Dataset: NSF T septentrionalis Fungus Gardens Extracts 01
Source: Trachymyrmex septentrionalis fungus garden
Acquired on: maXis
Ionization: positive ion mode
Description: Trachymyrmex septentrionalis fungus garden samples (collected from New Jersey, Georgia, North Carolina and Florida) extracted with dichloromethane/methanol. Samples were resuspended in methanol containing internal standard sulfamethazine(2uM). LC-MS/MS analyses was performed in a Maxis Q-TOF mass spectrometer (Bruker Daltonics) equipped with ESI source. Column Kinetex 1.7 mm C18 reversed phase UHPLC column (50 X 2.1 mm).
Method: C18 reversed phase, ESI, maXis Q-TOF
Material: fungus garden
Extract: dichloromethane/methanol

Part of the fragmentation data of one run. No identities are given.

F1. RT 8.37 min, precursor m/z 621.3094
433.1506 <89>
434.1568 <15>
509.1864 <8>
515.2383 <8>
531.2418 <32>
532.2425 <10>
545.2560 <11>
549.2542 <16>
560.2305 <9>
565.2457 <161>
566.2503 <48>
567.2487 <18>
591.2564 <13>
621.3097 <1000>

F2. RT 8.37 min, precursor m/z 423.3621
187.1463 <677>
201.1655 <516>
203.1817 <450>
213.1620 <500>
217.1948 <394>
227.1786 <500>
229.1955 <732>
241.1957 <724>
253.1939 <416>
283.2426 <389>
297.2585 <1000>
366.0761 <378>
405.3470 <857>
423.3650 <852>

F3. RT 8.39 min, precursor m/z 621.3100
433.1573 <100>
473.1924 <48>
485.2284 <49>
533.2568 <67>
561.2476 <401>
562.2575 <183>
563.2578 <70>
565.2462 <132>
566.2510 <68>
589.2465 <46>
591.2621 <62>
593.2758 <160>
594.2767 <45>
621.3083 <1000>

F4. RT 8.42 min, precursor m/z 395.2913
216.1805 <260>
225.1648 <262>
227.1652 <238>
228.1417 <243>
237.1708 <274>
250.1557 <289>
251.1775 <240>
252.1377 <240>
281.1790 <373>
314.2413 <370>
362.2111 <1000>
381.2736 <262>
393.2738 <245>
395.2923 <642>

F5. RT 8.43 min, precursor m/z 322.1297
167.9981 <417>
168.9776 <144>
169.9877 <74>
207.0367 <65>
240.1328 <76>
240.2487 <65>
244.1660 <103>
265.1459 <81>
266.2584 <115>
274.2581 <76>
279.1954 <68>
284.2103 <68>
304.1318 <70>
322.1288 <1000>

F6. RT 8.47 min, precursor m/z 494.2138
223.1120 <46>
244.1140 <62>
265.1585 <1000>
266.1622 <143>
283.2626 <246>
284.2683 <33>
343.2061 <489>
344.2086 <67>
492.2682 <302>

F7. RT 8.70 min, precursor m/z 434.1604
167.9917 <53>
179.0810 <36>
208.0240 <38>
211.1137 <37>
253.1599 <92>
260.0207 <257>
316.0821 <383>
317.0845 <73>
318.0804 <55>
378.0978 <1000>
379.1033 <234>
380.0942 <100>
434.1579 <598>

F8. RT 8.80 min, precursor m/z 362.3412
182.1547 <376>
195.1753 <199>
196.1690 <272>
210.1840 <187>
219.2090 <198>
221.2336 <170>
224.2002 <299>
238.2156 <176>
245.2270 <560>
263.2350 <348>
264.2331 <211>
266.2443 <226>
280.2656 <317>
362.3389 <1000>

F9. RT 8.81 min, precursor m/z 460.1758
209.1314 <230>
215.1433 <113>
216.1449 <32>
222.1035 <61>
235.1109 <44>
237.1270 <1000>
238.1306 <144>
279.1713 <40>
293.1886 <146>
294.1934 <34>
356.1120 <354>
357.1184 <97>
358.1087 <34>
460.1733 <69>

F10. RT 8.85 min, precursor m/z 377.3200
209.1387 <140>
213.1589 <250>
227.1777 <187>
229.0976 <189>
237.1685 <236>
251.1771 <341>
253.1926 <367>
260.1689 <144>
311.2944 <209>
360.2762 <139>
368.3479 <163>
369.3486 <139>
375.3429 <215>
377.3225 <1000>

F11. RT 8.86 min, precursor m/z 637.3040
199.9628 <51>
263.0474 <22>
310.3097 <46>
311.3186 <26>
393.0859 <127>
449.1456 <107>
450.1556 <34>
581.2437 <146>
582.2424 <40>
621.2576 <20>
634.4731 <32>
635.2831 <39>
635.4243 <40>
637.3050 <1000>

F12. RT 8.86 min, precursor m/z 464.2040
209.1292 <76>
221.1282 <36>
235.1458 <102>
268.0779 <121>
311.2047 <39>
346.1234 <222>
347.1252 <67>
386.1558 <268>
387.1636 <70>
388.1513 <34>
435.2831 <33>
461.3169 <34>
462.4066 <69>
464.2041 <1000>

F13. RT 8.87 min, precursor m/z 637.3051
199.9652 <123>
269.1273 <16>
271.2042 <22>
310.3107 <34>
311.3138 <17>
325.3265 <25>
326.1161 <17>
332.2913 <56>
393.0839 <36>
449.1468 <200>
581.2423 <172>
582.2479 <29>
635.2959 <22>
637.3051 <1000>

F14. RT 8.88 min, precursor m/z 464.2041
165.0692 <91>
173.1355 <96>
203.1042 <93>
209.1282 <108>
233.1312 <163>
246.1924 <120>
299.1752 <107>
346.1238 <158>
348.1191 <128>
381.3510 <102>
386.1508 <247>
398.3433 <107>
462.4139 <137>
464.2045 <1000>

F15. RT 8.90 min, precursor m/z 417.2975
170.9979 <102>
176.0096 <158>
196.0770 <105>
219.1337 <187>
248.1510 <109>
261.2451 <120>
278.1072 <102>
321.1348 <154>
330.0795 <125>
332.3337 <105>
357.2708 <1000>
398.3096 <113>
415.2946 <206>
417.2969 <748>

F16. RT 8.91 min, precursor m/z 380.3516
177.1609 <81>
197.1350 <141>
198.1323 <128>
199.1509 <96>
209.1266 <81>
227.1664 <96>
237.1608 <149>
251.1813 <203>
252.1877 <209>
253.1893 <198>
254.1991 <96>
323.1772 <85>
377.3240 <353>
378.3229 <1000>

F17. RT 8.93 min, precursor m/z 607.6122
177.0542 <449>
244.1130 <54>
298.3093 <878>
299.3140 <229>
310.3099 <1000>
311.3141 <171>

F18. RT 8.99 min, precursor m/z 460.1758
181.0658 <33>
189.1270 <296>
190.1328 <45>
222.1023 <31>
237.1272 <1000>
238.1311 <193>
356.1146 <37>
404.1129 <520>
405.1168 <115>
406.1123 <36>
460.1761 <146>

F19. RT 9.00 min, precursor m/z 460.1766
189.1277 <234>
190.1296 <32>
195.0815 <46>
197.0941 <33>
237.1274 <1000>
238.1309 <185>
348.0474 <45>
380.3283 <56>
381.3493 <35>
404.1131 <514>
405.1147 <125>
460.1757 <126>

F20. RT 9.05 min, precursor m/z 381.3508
173.1329 <366>
184.0722 <330>
199.1512 <383>
255.1878 <215>
255.2050 <229>
256.2688 <279>
259.2421 <255>
268.0807 <247>
300.2291 <314>
318.1588 <225>
324.1480 <1000>
325.1440 <253>
329.3255 <472>
379.3057 <571>

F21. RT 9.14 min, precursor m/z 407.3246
179.1074 <827>
195.1209 <465>
199.1468 <469>
207.1153 <339>
209.1319 <535>
223.1500 <440>
249.1628 <418>
250.1714 <1000>
251.1816 <979>
279.2083 <650>
349.2828 <460>
375.3015 <427>
405.3142 <674>
407.3265 <567>

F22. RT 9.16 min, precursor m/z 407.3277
197.1310 <303>
199.1475 <566>
221.1311 <300>
223.1486 <334>
235.1469 <536>
236.1512 <395>
249.1672 <314>
250.1722 <1000>
251.1777 <804>
252.1834 <333>
282.1966 <379>
349.2899 <424>
375.3054 <455>
405.3185 <954>

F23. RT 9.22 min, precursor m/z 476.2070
197.0948 <303>
239.1407 <568>
316.0796 <356>
364.0898 <178>
364.3606 <1000>
365.3622 <142>
404.3633 <142>
420.1461 <417>
422.1547 <214>
430.2216 <183>
439.3679 <144>
459.3645 <181>
473.3485 <191>
476.2135 <707>

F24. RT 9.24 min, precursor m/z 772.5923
184.0734 <677>
257.2263 <393>
274.2515 <460>
275.2369 <828>
276.2404 <271>
280.2624 <212>
292.2621 <771>
293.2632 <258>
300.2904 <1000>
364.3527 <224>
407.3298 <248>
556.5076 <217>
574.5169 <627>
575.5207 <254>

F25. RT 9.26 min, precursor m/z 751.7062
259.2085 <47>
313.2692 <58>
364.3555 <439>
365.3627 <128>
386.3398 <572>
387.3428 <257>
388.3576 <1000>
389.3607 <261>
390.3624 <62>
413.2669 <44>
415.2986 <53>
415.3596 <76>
732.5742 <49>
749.4814 <51>

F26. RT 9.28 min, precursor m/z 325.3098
167.9918 <313>
185.1310 <529>
191.1755 <738>
200.9622 <209>
229.2909 <291>
240.2666 <455>
241.1896 <604>
242.2535 <254>
243.2585 <216>
244.1081 <291>
270.2797 <1000>
272.1146 <470>
282.3108 <627>
289.2897 <381>

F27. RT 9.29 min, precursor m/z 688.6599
282.2784 <34>
315.0965 <56>
324.3243 <61>
364.3574 <1000>
365.3599 <193>
366.3627 <40>
375.1180 <256>
376.1223 <101>

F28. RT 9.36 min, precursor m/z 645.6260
312.3260 <323>
334.3079 <1000>
335.3114 <157>
336.3198 <45>
337.1022 <44>
338.3435 <144>

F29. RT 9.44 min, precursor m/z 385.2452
273.1203 <1000>
274.1242 <125>
275.1153 <106>
289.2532 <35>
306.2776 <72>
385.2473 <230>

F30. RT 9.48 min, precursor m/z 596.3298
244.1143 <36>
246.1215 <17>
363.1747 <42>
594.3152 <528>
596.3295 <1000>

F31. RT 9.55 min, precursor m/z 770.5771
184.0721 <302>
273.2219 <114>
278.2478 <392>
290.2468 <1000>
291.2453 <276>
300.2880 <166>
308.2581 <346>
309.2616 <116>
376.3211 <141>
392.3534 <121>
572.5046 <365>
573.5059 <144>
590.5121 <299>
591.5124 <115>

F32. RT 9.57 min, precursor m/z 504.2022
180.0695 <132>
216.1847 <95>
225.0400 <81>
234.1268 <92>
251.0470 <1000>
252.0470 <109>
254.1936 <116>
308.3013 <87>
336.2680 <84>
337.2852 <91>
354.0951 <84>
447.4043 <86>
458.3394 <104>
504.2053 <110>

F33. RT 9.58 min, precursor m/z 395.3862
177.1634 <251>
198.1382 <225>
241.1973 <397>
254.2092 <198>
261.2546 <253>
271.1045 <222>
293.1847 <291>
296.3295 <321>
317.3188 <231>
328.3035 <207>
345.3548 <220>
378.2750 <203>
393.2935 <1000>
393.3223 <822>

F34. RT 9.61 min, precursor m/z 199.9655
164.9847 <42>
165.9806 <605>
166.8867 <99>
166.9848 <1000>
167.9691 <153>
167.9875 <106>
168.9845 <318>
181.0648 <125>
199.9672 <993>

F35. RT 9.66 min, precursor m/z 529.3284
196.1681 <36>
245.2259 <79>
246.2276 <44>
252.2340 <40>
263.2401 <76>
280.2626 <171>
281.2647 <37>
362.3409 <1000>
363.3427 <292>
364.3503 <43>
526.3641 <33>
527.3640 <31>

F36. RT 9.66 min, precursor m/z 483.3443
189.1189 <61>
203.0616 <76>
284.2957 <143>
366.3786 <244>
367.3749 <217>
372.1498 <90>
437.3421 <214>
438.3436 <137>
442.3775 <64>
468.3188 <590>
469.3300 <95>
480.4536 <62>
481.3530 <116>
483.3425 <1000>

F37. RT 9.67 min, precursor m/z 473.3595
197.0946 <53>
198.1335 <70>
215.1052 <68>
261.1438 <54>
261.8894 <51>
279.8978 <53>
291.8851 <80>
357.3168 <115>
375.3257 <63>
401.3047 <637>
402.3013 <179>
455.3493 <218>
456.3490 <64>
473.3597 <1000>

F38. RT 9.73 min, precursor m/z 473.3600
357.3160 <31>
401.3026 <1000>
402.3041 <239>
455.3473 <84>
473.3597 <885>

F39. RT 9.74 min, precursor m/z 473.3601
191.0703 <55>
208.0601 <41>
401.3026 <1000>
402.3052 <353>
413.3068 <37>
442.3304 <38>
454.4094 <44>
455.3444 <113>
456.3441 <36>
471.3631 <51>
473.3600 <932>

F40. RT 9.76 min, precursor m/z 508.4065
209.1307 <790>
217.1993 <542>
219.1332 <669>
225.1609 <545>
337.3100 <744>
343.2403 <526>
373.2398 <1000>
392.4057 <444>
399.2992 <447>
399.3355 <459>
406.3058 <978>
413.3336 <891>
441.3326 <489>
488.2985 <586>

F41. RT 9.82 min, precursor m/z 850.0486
341.0771 <364>
342.0813 <50>
359.0870 <83>
360.0835 <30>
373.1024 <289>
374.1099 <58>
808.0012 <1000>
809.0045 <181>
810.0106 <32>
847.5726 <46>

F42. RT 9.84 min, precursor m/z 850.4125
297.0839 <52>
313.0794 <94>
323.0650 <58>
341.0764 <651>
342.0796 <80>
345.1094 <143>
355.0899 <80>
359.0880 <219>
373.1026 <1000>
374.1060 <234>
377.1339 <118>
572.1179 <78>
808.0001 <632>
809.0101 <110>

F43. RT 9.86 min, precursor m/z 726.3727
244.1121 <53>
256.1178 <19>
360.1750 <28>
361.1801 <18>
364.3534 <19>
417.1210 <16>
480.2317 <20>
494.2467 <34>
589.5174 <28>
610.3138 <26>
722.5189 <20>
724.3867 <60>
724.5237 <18>
726.3734 <1000>

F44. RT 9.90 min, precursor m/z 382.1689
165.9776 <37>
166.9854 <83>
199.9657 <1000>
200.9671 <116>
201.9608 <75>
232.1319 <49>
284.2950 <78>
298.3100 <522>
299.3131 <154>
300.1960 <96>
380.3874 <66>

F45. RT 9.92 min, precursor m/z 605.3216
170.9704 <896>
173.1361 <134>
181.0440 <1000>
182.0437 <190>
194.9255 <97>
213.0155 <760>
275.1903 <112>
285.2191 <95>
308.2980 <105>
396.1424 <129>
415.3121 <122>
602.5118 <105>
603.4595 <125>
603.4890 <156>

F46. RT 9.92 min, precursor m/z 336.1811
167.9955 <183>
168.9956 <85>
173.1199 <35>
186.1848 <31>
223.0809 <33>
256.2633 <1000>
257.2719 <32>
333.2420 <117>
334.2542 <102>
336.1765 <73>

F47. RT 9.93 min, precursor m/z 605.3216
170.9686 <545>
173.1290 <169>
181.0437 <319>
181.0839 <122>
189.1313 <147>
194.9267 <185>
213.0130 <271>
229.1563 <146>
287.2381 <111>
340.0811 <125>
380.2617 <136>
396.1465 <1000>
397.1463 <712>
398.1504 <391>

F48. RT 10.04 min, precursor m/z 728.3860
231.1156 <54>
244.1131 <139>
245.1145 <57>
360.1771 <52>
364.1655 <68>
370.1281 <70>
378.1862 <60>
415.1102 <50>
419.1444 <59>
453.1472 <48>
494.2510 <76>
589.5144 <56>
726.3713 <1000>
728.3871 <959>

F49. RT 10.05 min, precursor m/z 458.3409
188.1174 <35>
204.0779 <32>
215.1790 <30>
220.1110 <1000>
221.1153 <123>
229.1209 <41>
314.2827 <79>
375.2459 <117>
376.2503 <74>
391.3289 <32>
458.3458 <150>

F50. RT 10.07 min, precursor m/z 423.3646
201.1615 <187>
203.1791 <236>
204.1483 <152>
205.1939 <125>
217.2000 <168>
257.2296 <198>
285.2603 <173>
286.2227 <115>
327.2659 <114>
368.2375 <185>
407.3692 <157>
420.3241 <277>
421.3449 <689>
423.3630 <1000>

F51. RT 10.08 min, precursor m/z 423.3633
175.1489 <261>
187.1467 <137>
191.1801 <134>
203.1774 <410>
231.2080 <206>
243.2071 <172>
285.2558 <138>
313.2498 <123>
371.3593 <211>
372.3697 <134>
373.3818 <198>
420.3232 <494>
421.3374 <842>
423.3658 <1000>

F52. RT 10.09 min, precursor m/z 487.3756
185.1199 <71>
186.1333 <61>
187.1497 <68>
220.1119 <600>
221.1132 <183>
222.1200 <126>
284.2960 <64>
330.2787 <49>
361.3086 <53>
362.1938 <56>
414.3351 <49>
455.3514 <163>
485.3667 <125>
487.3728 <1000>

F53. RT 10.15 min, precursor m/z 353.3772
211.0915 <306>
222.0756 <198>
222.1355 <278>
251.0690 <222>
270.2812 <1000>
271.2837 <347>
272.2764 <167>
284.2952 <417>
291.2090 <285>
306.1757 <260>
351.3068 <385>
353.3793 <219>

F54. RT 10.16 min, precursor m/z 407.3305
185.1318 <396>
199.1465 <324>
209.1321 <217>
210.1411 <243>
224.1573 <206>
235.1485 <470>
249.1651 <601>
250.1730 <1000>
251.1768 <666>
252.1839 <259>
305.2241 <264>
349.2834 <313>
375.3034 <463>
407.3295 <498>

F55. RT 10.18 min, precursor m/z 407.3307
181.1009 <186>
199.1466 <301>
199.9656 <207>
209.1316 <417>
223.1548 <199>
235.1490 <939>
236.1583 <254>
249.1669 <224>
250.1715 <1000>
251.1747 <654>
279.2074 <222>
349.2962 <329>
375.3071 <484>
405.4010 <190>

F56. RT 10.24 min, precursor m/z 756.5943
184.0736 <588>
259.2405 <150>
276.2675 <570>
277.2740 <211>
300.2868 <114>
394.3982 <132>
419.1438 <477>
420.1434 <138>
433.1205 <197>
447.1358 <759>
448.1450 <137>
479.1660 <1000>
480.1668 <163>
558.5223 <151>

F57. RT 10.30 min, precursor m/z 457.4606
191.1767 <763>
215.1857 <811>
221.1129 <756>
225.1726 <1000>
228.0953 <701>
236.2034 <787>
242.1616 <827>
289.2947 <787>
409.3902 <756>
413.3845 <740>
423.3686 <724>
424.4204 <795>
442.4145 <803>
454.3863 <937>

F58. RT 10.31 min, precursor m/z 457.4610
173.0542 <422>
188.1651 <458>
189.1608 <400>
193.2004 <480>
217.1030 <773>
287.1818 <560>
292.2998 <413>
304.3048 <502>
374.3653 <538>
395.3557 <404>
397.4139 <427>
403.4229 <711>
454.4021 <573>
454.4375 <1000>

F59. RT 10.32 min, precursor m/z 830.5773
288.1537 <34>
317.1570 <36>
334.1634 <65>
335.1756 <54>
353.1785 <51>
372.2700 <43>
373.2797 <34>
650.5694 <45>
770.5527 <127>
771.5552 <89>
827.6235 <31>
828.4236 <86>
828.5471 <46>
830.5733 <1000>

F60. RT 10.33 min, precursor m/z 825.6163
260.1719 <36>
270.1459 <54>
288.1640 <81>
306.1722 <138>
316.1544 <205>
317.1607 <40>
334.1646 <1000>
335.1709 <205>
350.1544 <55>
352.1773 <474>
353.1729 <58>
480.3270 <111>
498.3450 <45>
770.5456 <50>

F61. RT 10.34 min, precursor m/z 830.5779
288.1601 <52>
334.1686 <139>
335.1665 <74>
352.1796 <61>
353.1790 <51>
372.2729 <44>
461.3855 <47>
658.4406 <46>
770.5526 <137>
771.5545 <45>
827.5925 <42>
828.4230 <100>
828.5563 <49>
830.5742 <1000>

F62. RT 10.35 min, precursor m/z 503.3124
167.9936 <101>
254.2523 <32>
298.3082 <67>
376.2116 <816>
377.2145 <206>
378.2123 <101>
403.2234 <73>
404.2068 <1000>
405.2135 <260>
406.2072 <122>
407.2035 <47>
434.4352 <49>
501.3725 <31>
501.4243 <34>

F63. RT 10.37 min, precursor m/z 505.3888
167.9952 <200>
187.1097 <108>
205.0827 <127>
219.0982 <143>
252.2311 <160>
270.2459 <238>
298.3083 <393>
338.3420 <237>
376.2115 <879>
377.2321 <108>
404.2073 <1000>
405.2108 <275>
434.4363 <223>
503.4058 <141>

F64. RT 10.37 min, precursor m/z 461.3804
173.1325 <128>
177.1667 <73>
191.1017 <133>
204.1012 <82>
223.0640 <81>
235.1532 <63>
242.1972 <79>
259.2397 <92>
319.2284 <64>
355.3431 <79>
412.3947 <70>
441.3885 <87>
459.3644 <399>
461.3791 <1000>

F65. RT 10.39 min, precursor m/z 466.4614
177.1633 <182>
185.1661 <204>
211.1562 <216>
228.0422 <206>
261.2587 <177>
289.2912 <214>
305.2799 <200>
307.2547 <237>
343.3332 <323>
384.3306 <261>
389.3395 <218>
432.4131 <173>
463.4019 <1000>
464.4111 <633>

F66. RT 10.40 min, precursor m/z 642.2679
193.0472 <74>
211.0606 <219>
222.1121 <35>
247.0756 <53>
287.2384 <35>
308.2958 <1000>
309.2977 <416>
310.3011 <64>
313.2768 <43>
412.3583 <36>
475.2795 <269>
476.2831 <60>
575.5090 <40>
639.4352 <64>

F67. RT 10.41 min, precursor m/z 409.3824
187.1472 <99>
201.1652 <114>
202.1195 <119>
215.1769 <163>
217.1917 <100>
229.1992 <92>
231.2081 <142>
256.2623 <643>
257.2663 <104>
271.2393 <103>
326.3426 <1000>
327.3438 <253>
368.3892 <230>
384.3612 <511>

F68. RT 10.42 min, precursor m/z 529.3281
167.9935 <76>
207.1391 <41>
249.1121 <42>
362.3408 <43>
370.2640 <39>
402.2266 <426>
403.2315 <165>
404.2249 <58>
430.2216 <1000>
431.2261 <425>
432.2339 <70>
463.4169 <40>
501.4494 <38>
527.4389 <46>

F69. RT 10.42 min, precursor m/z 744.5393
251.0918 <316>
252.0960 <61>
262.1443 <42>
269.1016 <60>
308.1465 <144>
309.1549 <78>
599.5034 <55>
600.5069 <63>
601.5082 <51>
632.4083 <51>
684.5120 <166>
742.4047 <282>
742.5223 <122>
744.5369 <1000>

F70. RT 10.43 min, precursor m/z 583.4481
191.0092 <1000>
203.1002 <91>
209.0228 <98>
247.0726 <690>
248.0750 <142>
265.0802 <117>
293.3019 <81>
300.2051 <107>
372.2888 <97>
375.3713 <89>
417.3401 <100>
420.3690 <91>
457.3864 <83>
545.3704 <88>

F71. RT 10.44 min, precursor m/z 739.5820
234.1495 <81>
244.1334 <81>
251.0906 <155>
262.1425 <152>
263.2340 <98>
290.1388 <231>
306.1326 <119>
308.1488 <1000>
309.1562 <256>
411.3555 <94>
558.5217 <87>
599.5063 <204>
600.5032 <106>
737.4741 <441>

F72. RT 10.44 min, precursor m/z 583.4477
175.0838 <54>
183.1264 <64>
191.0087 <1000>
247.0714 <648>
248.0772 <98>
259.2390 <75>
265.0792 <120>
275.1056 <110>
308.2966 <60>
309.3045 <70>
393.3474 <60>
419.2941 <63>
466.2618 <64>
583.4454 <104>

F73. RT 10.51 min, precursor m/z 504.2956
167.9938 <1000>
169.0008 <144>
169.9889 <173>
175.1497 <102>
217.2106 <100>
233.1148 <90>
245.2231 <184>
251.0433 <150>
284.2965 <183>
414.3787 <152>
415.3784 <65>
459.3746 <84>
501.3992 <79>
502.4339 <72>

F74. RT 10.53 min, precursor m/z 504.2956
167.9921 <1000>
168.9956 <283>
169.9898 <95>
206.0968 <51>
207.1813 <50>
225.1529 <52>
245.2243 <257>
246.2300 <53>
263.2324 <146>
264.2393 <163>
284.2920 <82>
414.3729 <83>
501.4172 <124>
502.4489 <139>

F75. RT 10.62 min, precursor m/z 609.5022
180.1055 <90>
243.2074 <98>
308.2917 <166>
310.3107 <1000>
326.3020 <120>
400.3536 <96>
439.2019 <267>
495.2698 <331>
496.2690 <107>
552.5181 <317>
553.5114 <150>
588.4825 <88>
606.4649 <115>
607.4105 <294>

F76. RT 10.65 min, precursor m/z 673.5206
177.0880 <513>
193.1199 <290>
234.1955 <83>
265.1765 <434>
337.2327 <1000>
338.2364 <135>
425.3158 <79>
497.3806 <206>
498.3866 <118>
551.3314 <102>
575.5027 <106>
653.4881 <83>
671.4972 <146>
673.5222 <157>

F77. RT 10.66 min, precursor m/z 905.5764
307.2614 <115>
309.2795 <109>
310.2825 <52>
567.2575 <221>
568.2653 <80>
593.2602 <52>
625.2655 <104>
626.2710 <184>
627.2803 <517>
628.2844 <252>
629.2752 <70>
885.5600 <42>
903.5896 <177>
905.5793 <1000>

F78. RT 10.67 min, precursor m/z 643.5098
177.0880 <688>
193.1182 <551>
205.1982 <104>
265.1772 <169>
274.2286 <73>
337.2355 <1000>
338.2318 <87>
353.2630 <277>
365.1917 <86>
497.3846 <321>
498.3882 <100>
640.5322 <72>
641.5006 <120>
643.5007 <149>

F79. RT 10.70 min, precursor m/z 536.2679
199.9646 <289>
211.1074 <122>
219.2133 <297>
243.2080 <269>
251.0447 <168>
259.1473 <153>
261.2226 <141>
262.2515 <120>
265.2519 <118>
280.2791 <119>
282.2775 <191>
295.2097 <1000>
370.2487 <160>
534.4290 <140>

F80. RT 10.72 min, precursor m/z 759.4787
177.0534 <155>
184.0709 <980>
357.1030 <183>
385.1008 <491>
399.1178 <688>
401.1346 <268>
417.1316 <1000>
633.3810 <193>
663.4025 <521>
664.3975 <173>
665.4075 <188>
681.4117 <173>
695.4217 <818>
696.4221 <267>

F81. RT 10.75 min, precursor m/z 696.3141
235.0942 <33>
255.1654 <34>
331.2127 <36>
337.2345 <35>
362.3434 <1000>
363.3460 <130>
364.3496 <61>
396.4266 <32>
422.3427 <39>
529.3224 <295>
530.3380 <118>
531.3339 <92>
619.4832 <34>
660.5867 <36>

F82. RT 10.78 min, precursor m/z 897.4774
396.4225 <173>
415.1738 <159>
471.2332 <95>
499.3932 <117>
563.2264 <1000>
564.2342 <291>
619.2914 <537>
620.2889 <215>
675.3514 <460>
676.3621 <199>
677.3646 <98>
711.2792 <106>
731.4165 <82>
894.6585 <83>

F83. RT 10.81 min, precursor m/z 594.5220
173.1320 <184>
189.1755 <130>
227.1801 <132>
284.2982 <696>
286.2531 <200>
306.2831 <129>
310.3093 <159>
339.3478 <129>
376.3181 <127>
524.4798 <1000>
525.3529 <143>
525.4849 <456>
526.4913 <188>
594.5239 <134>

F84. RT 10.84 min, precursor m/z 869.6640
290.1756 <149>
298.1407 <108>
360.1458 <110>
362.1602 <402>
363.1657 <204>
380.1710 <577>
422.4344 <201>
533.2561 <299>
534.2591 <111>
592.2757 <203>
593.2728 <1000>
594.2873 <212>
595.2542 <152>
869.6650 <590>

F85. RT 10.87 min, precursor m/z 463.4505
189.0907 <500>
193.1938 <588>
219.2074 <382>
261.2603 <953>
262.2586 <392>
318.3245 <505>
331.3593 <412>
351.2699 <1000>
352.2668 <511>
415.4274 <417>
429.3715 <376>
430.3356 <412>
461.2729 <376>
461.4435 <443>

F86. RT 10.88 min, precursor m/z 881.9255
237.2585 <111>
267.3057 <107>
279.3050 <138>
374.2867 <435>
375.2877 <239>
423.4541 <169>
533.2572 <103>
547.2308 <332>
593.2734 <204>
606.2491 <172>
607.2528 <1000>
608.2590 <189>
867.5468 <213>
879.6788 <151>

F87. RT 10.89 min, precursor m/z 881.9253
209.2248 <134>
237.2547 <119>
251.2743 <87>
374.2880 <265>
375.2902 <116>
423.4524 <87>
547.2300 <147>
592.2636 <96>
593.2791 <367>
594.2794 <135>
606.2431 <174>
607.2539 <1000>
608.2643 <185>
867.5399 <342>

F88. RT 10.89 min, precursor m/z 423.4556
170.1558 <50>
203.1128 <60>
243.2085 <59>
256.2645 <85>
271.1764 <80>
284.2910 <84>
321.3368 <58>
339.3195 <62>
340.3565 <1000>
341.3601 <178>
342.3608 <53>
362.2122 <47>
364.2360 <68>
380.4253 <60>

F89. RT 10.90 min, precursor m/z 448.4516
189.1642 <85>
208.1701 <107>
208.2275 <120>
210.1860 <114>
248.2523 <127>
255.1053 <146>
268.2968 <93>
310.3060 <116>
364.3631 <105>
366.3758 <358>
393.2159 <147>
446.3928 <92>
446.4472 <98>
448.4464 <1000>

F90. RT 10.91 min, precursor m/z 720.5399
191.1415 <81>
372.2591 <56>
374.2888 <64>
496.2834 <172>
497.2934 <64>
552.3306 <52>
577.5091 <52>
578.5275 <68>
608.4150 <314>
609.4104 <171>
657.5527 <52>
717.5209 <90>
718.5730 <108>
720.5435 <1000>

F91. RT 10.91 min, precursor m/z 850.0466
290.2477 <36>
326.1970 <39>
366.1599 <39>
374.2934 <139>
477.4135 <107>
478.4118 <66>
567.2276 <38>
723.4894 <37>
784.6067 <37>
808.0009 <1000>
808.9986 <156>
846.4492 <49>
846.6038 <69>
847.6314 <46>
